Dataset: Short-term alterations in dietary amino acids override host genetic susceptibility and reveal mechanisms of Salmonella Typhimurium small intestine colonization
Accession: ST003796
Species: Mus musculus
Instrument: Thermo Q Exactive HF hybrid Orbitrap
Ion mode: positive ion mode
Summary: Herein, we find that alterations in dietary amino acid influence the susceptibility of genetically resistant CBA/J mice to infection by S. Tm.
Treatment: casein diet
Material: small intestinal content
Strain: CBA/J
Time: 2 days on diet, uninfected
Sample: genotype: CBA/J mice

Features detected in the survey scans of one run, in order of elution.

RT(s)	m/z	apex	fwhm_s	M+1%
223	114.730	1.2e6	16	-
223	142.078	9.8e5	15	-
223	826.511	8.0e5	11	-
223	116.511	7.0e5	16	-
223	210.136	5.4e5	17	-
223	126.022	1.6e6	9	-
223	337.252	1.5e6	19	-
223	227.143	1.2e6	16	-
223	1033.092	8.8e5	6	-
223	159.117	8.4e5	15	-
223	145.101	7.9e5	12	-
223	531.213	5.8e5	19	-
224	143.086	9.3e5	16	-
224	105.070	8.4e5	13	-
224	208.064	8.3e5	18	-
224	171.117	7.9e5	14	-
224	319.242	6.8e5	15	-
224	129.072	6.1e5	24	-
224	537.471	5.8e5	18	-
224	197.132	5.8e5	4	-
224	213.164	5.7e5	17	-
224	534.307	1.6e6	17	-
224	534.309	1.4e6	4	-
224	825.507	1.7e6	12	-
225	519.298	1.3e6	30	-
225	533.281	9.0e5	5	-
225	533.390	7.1e5	2	-
225	185.132	6.5e5	6	-
225	533.294	2.4e6	17	-
227	516.281	6.2e5	4	-
228	274.140	5.9e5	6	-
229	427.291	8.2e5	8	-
230	531.310	3.6e6	13	33
230	103.838	2.3e6	3	-
230	104.377	2.1e6	1	-
230	831.514	8.0e5	5	-
231	514.283	6.7e5	3	-
232	207.207	2.0e6	6	15
232	104.377	2.5e6	7	-
232	497.304	5.7e5	4	-
233	364.223	6.6e5	6	-
233	103.838	2.7e6	3	-
233	106.114	1.4e6	8	-
233	336.137	7.9e5	6	-
233	265.154	2.1e6	7	18
233	104.378	8.5e5	7	-
234	103.837	9.0e5	9	-
234	218.139	6.8e5	8	-
234	103.838	2.5e6	4	-
235	104.114	1.1e6	4	-
235	104.087	1.4e6	3	-
235	104.099	1.0e6	3	-
235	782.457	8.0e5	8	73
235	516.319	6.8e5	2	-
235	538.280	1.2e6	76	-
236	74.096	1.4e6	4	-
236	498.328	6.6e5	6	-
237	746.461	1.4e6	8	44
237	393.223	6.2e5	7	-
237	129.073	5.5e5	10	-
238	561.356	1.3e6	7	-
238	120.102	1.5e6	5	-
239	149.137	1.2e6	5	-
239	575.355	1.8e6	6	-
239	74.096	1.6e6	3	-
239	556.381	6.7e5	6	-
239	374.276	9.4e5	12	23
241	289.223	1.4e6	10	18
241	92.037	8.6e5	17	-
241	120.102	1.7e6	3	-
241	76.076	2.4e6	3	4
244	76.076	2.0e6	4	-
244	459.329	9.6e5	9	-
245	160.133	1.2e6	3	-
245	519.309	1.0e6	16	-
245	513.299	1.2e6	11	27
245	403.230	6.9e5	5	18
246	496.272	1.2e6	12	30
246	386.276	8.3e5	10	-
247	360.260	2.9e6	5	18
247	445.313	6.1e5	5	-
247	297.127	1.4e6	8	14
247	478.262	8.0e5	13	31
248	74.096	2.9e6	5	-
249	148.043	1.8e6	2	-
250	543.350	7.1e5	6	-
250	228.098	3.5e6	2	-
250	304.175	2.4e6	5	15
250	286.151	1.1e6	6	13
250	387.260	5.8e5	21	-
251	148.043	2.6e6	2	-
252	434.326	2.5e6	10	28
252	514.283	6.3e5	11	-
252	74.096	3.4e6	6	-
252	554.345	7.3e5	6	29
252	458.297	7.0e5	9	-
252	346.233	6.6e5	12	22
252	774.439	5.4e5	8	-
252	90.092	9.0e5	2	-
253	263.142	2.8e6	6	-
